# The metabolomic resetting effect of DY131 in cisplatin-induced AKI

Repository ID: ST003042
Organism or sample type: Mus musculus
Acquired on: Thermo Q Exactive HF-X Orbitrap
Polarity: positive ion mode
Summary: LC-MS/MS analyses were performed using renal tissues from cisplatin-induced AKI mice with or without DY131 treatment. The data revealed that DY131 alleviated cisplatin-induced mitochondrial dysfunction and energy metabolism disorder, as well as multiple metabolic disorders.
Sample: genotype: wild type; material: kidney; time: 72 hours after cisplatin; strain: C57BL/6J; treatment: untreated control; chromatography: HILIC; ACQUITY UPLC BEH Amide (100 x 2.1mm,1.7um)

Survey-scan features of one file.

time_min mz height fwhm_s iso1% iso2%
6.02 83.1 3.6e5 8 - -
6.05 198.1 2.2e6 4 6 -
6.07 110.0 4.8e6 4 10 4
6.07 103.1 6.0e5 5 - -
6.07 174.1 4.2e5 12 - -
6.12 247.1 1.1e6 4 - -
6.12 161.1 3.8e5 3 - -
6.13 90.1 1.2e7 4 3 -
6.13 265.1 4.7e6 6 - -
6.13 122.1 2.9e6 6 - -
6.13 144.0 1.2e6 6 - -
6.15 132.1 1.3e8 4 4 3
6.15 114.1 9.2e5 5 - -
6.16 154.1 3.1e7 3 4 -
6.16 136.0 1.2e7 4 3 -
6.16 263.1 3.9e6 3 - -
6.16 216.0 9.0e5 5 - -
6.16 170.0 7.7e5 5 - -
6.16 195.1 5.6e5 3 - -
6.16 282.0 4.0e5 4 - -
6.18 176.0 1.7e7 4 6 -
6.18 258.0 2.5e6 5 - -
6.18 298.0 1.0e6 5 - -
6.18 217.1 5.9e5 5 - -
6.18 322.0 3.8e5 5 - -
6.18 446.0 3.5e5 5 - -
6.19 105.0 4.9e7 5 2 -
6.19 269.0 4.5e7 4 6 1
6.19 187.0 4.0e7 4 4 -
6.19 129.0 2.8e7 5 - -
6.19 146.0 1.1e7 5 5 -
6.19 351.0 8.0e6 4 9 -
6.19 293.0 6.8e6 4 - -
6.19 227.0 6.3e6 5 17 -
6.19 433.0 6.2e6 4 10 -
6.19 515.0 3.8e6 4 - -
6.19 375.0 3.1e6 4 - -
6.19 250.9 2.1e6 5 - -
6.19 457.0 1.8e6 4 - -
6.19 539.0 1.8e6 4 - -
